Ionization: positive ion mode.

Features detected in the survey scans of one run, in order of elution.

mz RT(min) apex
526.532 16.73 4.4e1
146.981 16.73 4.4e1
672.629 16.73 4.3e1
692.683 16.73 4.3e1
605.595 16.73 4.2e1
688.675 16.73 4.1e1
640.622 16.73 3.7e1
642.582 16.73 3.7e1
583.598 16.73 3.1e1
716.692 16.73 2.9e1
667.627 16.73 2.6e1
452.414 16.73 1.3e1
758.752 16.73 1.1e1
408.361 16.73 1.0e1
522.499 16.74 3.7e1
445.323 16.74 2.9e1
399.315 16.74 2.9e1
513.527 16.74 1.4e1
664.662 16.75 4.8e1
686.675 16.75 2.9e1
569.572 16.75 2.6e1
665.694 16.75 2.5e1
535.505 16.75 2.3e1
503.432 16.75 2.2e1
479.433 16.75 1.6e1
427.312 16.75 9.1e0
624.642 16.76 5.7e1
652.672 16.76 4.8e1
561.513 16.76 4.0e1
655.593 16.76 3.1e1
273.170 16.76 2.2e1
506.471 16.76 2.1e1
466.428 16.76 1.6e1
331.217 16.76 1.2e1
243.888 16.76 8.1e0
662.663 16.77 5.1e1
540.553 16.77 4.7e1
600.537 16.77 3.4e1
673.612 16.77 2.5e1
644.608 16.78 5.7e1
628.583 16.78 5.0e1
602.570 16.78 4.9e1
510.502 16.78 4.4e1
631.598 16.78 4.2e1
669.627 16.78 2.6e1
495.469 16.78 1.9e1
664.487 16.78 1.5e1
602.561 16.79 5.9e1
605.577 16.79 5.7e1
597.628 16.79 2.9e1
279.171 16.79 2.5e1
520.479 16.79 2.5e1
532.478 16.79 2.4e1
701.696 16.79 1.7e1
452.404 16.79 1.6e1
457.341 16.79 1.2e1
184.984 16.79 1.0e1
593.585 16.79 5.6e1
595.605 16.79 5.1e1
591.568 16.79 4.7e1
588.548 16.79 4.6e1
703.690 16.79 1.8e1
548.512 16.80 4.2e1
565.548 16.80 3.9e1
546.506 16.80 3.6e1
698.644 16.80 2.7e1
742.715 16.80 2.3e1
700.569 16.80 1.7e1
545.497 16.80 1.5e1
664.677 16.81 5.3e1
610.634 16.81 5.3e1
560.531 16.81 4.2e1
706.705 16.81 3.1e1
651.668 16.81 2.5e1
617.459 16.81 1.5e1
472.492 16.81 1.3e1
623.625 16.82 4.9e1
563.536 16.82 3.9e1
313.240 16.82 3.7e1
547.501 16.82 3.6e1
657.613 16.82 3.3e1
661.643 16.82 3.0e1
511.510 16.82 2.7e1
616.577 16.83 5.6e1
666.682 16.83 5.1e1
663.664 16.83 4.3e1
534.499 16.83 4.3e1
406.333 16.83 3.9e1
751.529 16.83 2.3e1
692.699 16.84 4.3e1
647.629 16.84 3.1e1
539.166 16.84 3.1e1
392.295 16.84 2.8e1
149.023 16.84 2.6e1
601.541 16.84 4.2e1
443.333 16.84 4.2e1
625.656 16.84 2.4e1
341.277 16.84 2.2e1
468.457 16.84 1.9e1
599.520 16.84 1.8e1
660.630 16.85 5.5e1
357.267 16.85 4.2e1
553.542 16.85 4.0e1
401.295 16.85 3.8e1
217.110 16.85 2.5e1
552.179 16.85 1.7e1
540.439 16.85 1.5e1
702.687 16.86 4.6e1
551.531 16.86 3.8e1
537.523 16.86 3.0e1
102.089 16.86 2.2e1
557.110 16.86 1.8e1
524.520 16.87 4.7e1
637.648 16.87 4.3e1
649.648 16.87 3.8e1
569.592 16.87 2.9e1
663.477 16.88 3.2e1
394.321 16.88 2.0e1
591.575 16.89 5.0e1
623.628 16.89 4.3e1
559.502 16.89 3.3e1
146.985 16.89 3.2e1
583.606 16.89 3.2e1
496.477 16.89 2.8e1
484.383 16.89 2.3e1
498.518 16.89 2.0e1
611.525 16.89 1.6e1
173.080 16.89 1.1e1
617.575 16.90 4.9e1
510.505 16.90 3.8e1
586.528 16.90 3.1e1
489.422 16.90 1.5e1
619.589 16.90 5.4e1
548.524 16.90 5.3e1
690.686 16.90 4.3e1
560.513 16.90 3.5e1
639.552 16.90 3.0e1
498.504 16.90 2.6e1
527.537 16.90 2.2e1
635.625 16.91 4.9e1
565.540 16.91 4.2e1
698.646 16.91 3.5e1
732.740 16.91 3.4e1
279.162 16.91 1.2e1
591.558 16.92 4.8e1
682.656 16.92 4.6e1
574.525 16.92 4.5e1
686.647 16.92 4.3e1
473.356 16.92 3.4e1
429.318 16.92 2.2e1
384.343 16.92 1.1e1
644.608 16.93 5.5e1
581.583 16.93 4.8e1
526.539 16.93 4.6e1
672.622 16.93 4.5e1
567.566 16.93 4.1e1
549.518 16.93 3.6e1
487.371 16.93 3.0e1
392.301 16.93 2.3e1
509.497 16.93 2.3e1
543.461 16.93 2.2e1
536.523 16.94 5.4e1
641.567 16.94 3.0e1
717.663 16.94 2.3e1
770.724 16.94 1.6e1
579.567 16.95 5.4e1
391.287 16.95 5.2e1
694.689 16.95 4.3e1
670.631 16.95 3.7e1
629.574 16.95 3.7e1
663.664 16.95 3.3e1
570.475 16.95 2.8e1
394.324 16.95 1.9e1
625.534 16.95 1.9e1
477.425 16.95 1.6e1
603.565 16.95 5.6e1
609.616 16.95 5.4e1
616.578 16.95 5.4e1
562.535 16.95 5.2e1
633.605 16.95 4.7e1
565.552 16.95 4.1e1
539.534 16.95 3.6e1
518.472 16.95 1.8e1
563.530 16.96 4.5e1
658.634 16.96 4.4e1
589.544 16.96 3.9e1
684.648 16.96 3.6e1
385.296 16.96 3.3e1
559.494 16.96 2.7e1
627.562 16.96 2.6e1
541.563 16.96 1.8e1
112.019 16.96 9.1e0
595.600 16.97 4.7e1
657.614 16.97 2.5e1
517.449 16.97 2.0e1
524.510 16.98 4.7e1
563.540 16.98 3.2e1
641.581 16.98 2.8e1
520.481 16.98 2.6e1
480.454 16.98 2.0e1
524.519 16.99 4.5e1
628.580 16.99 4.4e1
584.513 16.99 2.2e1
831.691 16.99 1.0e1
558.500 17.00 2.4e1
532.472 17.00 2.3e1
124.093 17.00 1.0e1
702.542 17.01 2.0e1
284.189 17.01 4.1e1
146.981 17.01 3.4e1
336.331 17.01 1.1e1
322.322 17.02 5.6e1
407.329 17.02 3.5e1
371.281 17.02 2.8e1
677.495 17.02 1.9e1
410.357 17.02 1.6e1
603.568 17.03 4.5e1
696.664 17.03 3.9e1
511.511 17.03 2.9e1
687.671 17.03 2.5e1
515.429 17.03 2.0e1
413.272 17.04 5.6e1
547.501 17.04 4.4e1
733.566 17.04 2.6e1
531.388 17.04 2.4e1
182.193 17.05 5.4e1
510.504 17.05 4.3e1
659.630 17.05 4.1e1
496.484 17.05 3.5e1
506.476 17.05 2.9e1
414.270 17.05 2.3e1
589.548 17.06 5.0e1
661.628 17.06 4.2e1
670.638 17.06 3.8e1
537.519 17.06 3.6e1
721.536 17.06 3.0e1
466.437 17.06 2.6e1
473.354 17.06 2.4e1
129.992 17.06 2.1e1
617.579 17.06 5.9e1
591.565 17.06 5.6e1
649.637 17.06 5.4e1
702.680 17.06 4.8e1
736.745 17.06 3.2e1
393.306 17.06 3.1e1
102.088 17.06 2.7e1
484.489 17.06 2.2e1
560.521 17.07 5.8e1
445.327 17.07 3.7e1
544.484 17.07 2.3e1
575.527 17.08 5.5e1
641.580 17.08 5.2e1
146.984 17.08 5.0e1
553.549 17.08 5.0e1
574.532 17.08 4.8e1
586.525 17.08 4.2e1
523.506 17.08 4.0e1
555.566 17.08 3.7e1
520.496 17.08 2.9e1
534.504 17.09 5.4e1
526.529 17.09 5.3e1
700.666 17.09 4.9e1
551.536 17.09 4.8e1
547.498 17.09 4.4e1
539.546 17.09 4.2e1
559.507 17.09 3.6e1
557.484 17.09 2.8e1
518.463 17.09 2.6e1
513.419 17.09 1.2e1
603.576 17.10 5.6e1
631.596 17.10 5.1e1
182.191 17.10 5.1e1
102.132 17.10 3.7e1
732.723 17.10 3.1e1
136.027 17.10 1.6e1
601.545 17.11 5.4e1
698.661 17.11 4.6e1
689.657 17.11 4.3e1
217.110 17.11 3.6e1
558.493 17.11 3.4e1
491.441 17.11 1.9e1
124.085 17.11 1.4e1
631.605 17.12 5.4e1
512.527 17.12 5.1e1
509.485 17.12 2.7e1
500.521 17.12 2.1e1
527.548 17.12 1.8e1
492.464 17.12 1.6e1
514.549 17.12 1.6e1
549.519 17.12 5.3e1
645.620 17.12 4.8e1
520.484 17.12 4.2e1
570.601 17.12 4.1e1
716.705 17.12 3.3e1
511.513 17.12 2.6e1
480.458 17.12 2.1e1
112.094 17.12 1.9e1
609.606 17.13 5.8e1
670.624 17.13 5.5e1
647.625 17.13 5.3e1
561.519 17.13 4.6e1
661.653 17.13 4.5e1
655.596 17.13 4.1e1
102.130 17.13 3.3e1
517.447 17.13 2.3e1
158.969 17.13 2.2e1
541.560 17.13 2.1e1
617.571 17.14 5.8e1
496.476 17.14 3.4e1
719.707 17.14 2.8e1
542.570 17.14 2.7e1
583.602 17.15 3.6e1
699.654 17.15 3.0e1
465.419 17.15 1.9e1
451.409 17.15 1.2e1
625.651 17.16 3.3e1
738.526 17.16 1.8e1
366.332 17.16 1.7e1
546.506 17.17 4.9e1
627.569 17.17 4.6e1
535.503 17.17 4.5e1
508.498 17.17 3.8e1
391.286 17.17 3.2e1
494.479 17.17 2.5e1
528.550 17.17 2.2e1
749.793 17.17 1.8e1
147.933 17.17 1.1e1
548.524 17.17 5.5e1
441.306 17.17 4.4e1
570.486 17.17 4.1e1
694.709 17.17 4.0e1
844.650 17.17 3.6e1
406.334 17.17 3.2e1
355.291 17.17 2.7e1
482.475 17.17 2.3e1
304.984 17.17 1.2e1
419.326 17.18 5.3e1
733.523 17.18 2.9e1
731.484 17.18 2.2e1
1348.919 17.18 1.9e1
470.463 17.18 1.2e1
413.281 17.19 5.0e1
689.680 17.19 3.3e1
415.298 17.19 2.2e1
1370.969 17.19 1.0e1
716.693 17.20 4.7e1
539.536 17.20 4.5e1
523.504 17.20 3.9e1
445.321 17.20 3.2e1
555.580 17.20 2.9e1
341.271 17.20 2.6e1
401.292 17.21 4.8e1
560.510 17.21 4.5e1
679.711 17.21 3.6e1
697.648 17.21 2.6e1
495.471 17.21 2.4e1
484.391 17.21 2.4e1
555.467 17.21 2.2e1
335.280 17.21 1.7e1
399.318 17.22 5.4e1
629.572 17.22 5.3e1
746.755 17.22 2.4e1
526.437 17.22 2.3e1
449.385 17.22 1.3e1
600.556 17.22 4.5e1
718.715 17.22 4.4e1
698.656 17.22 4.3e1
696.661 17.22 3.9e1
572.516 17.22 3.9e1
385.306 17.22 3.9e1
421.351 17.22 3.5e1
226.954 17.22 2.6e1
438.385 17.22 2.1e1
513.516 17.22 1.6e1
643.590 17.23 4.8e1
599.529 17.23 4.1e1
571.492 17.23 3.9e1
728.693 17.23 3.3e1
597.622 17.23 3.3e1
129.992 17.23 2.4e1
617.581 17.24 5.8e1
638.666 17.24 5.7e1
659.617 17.24 5.1e1
534.510 17.25 5.0e1
670.626 17.25 4.1e1
689.644 17.25 3.9e1
730.698 17.25 3.7e1
518.464 17.25 2.8e1
492.459 17.25 2.2e1
575.399 17.25 1.9e1
158.968 17.25 1.7e1
686.207 17.25 1.5e1
149.027 17.25 1.3e1
553.549 17.26 5.8e1
563.538 17.26 5.7e1
656.608 17.26 5.6e1
635.637 17.26 5.5e1
443.331 17.26 5.1e1
102.091 17.26 2.8e1
371.285 17.26 2.8e1
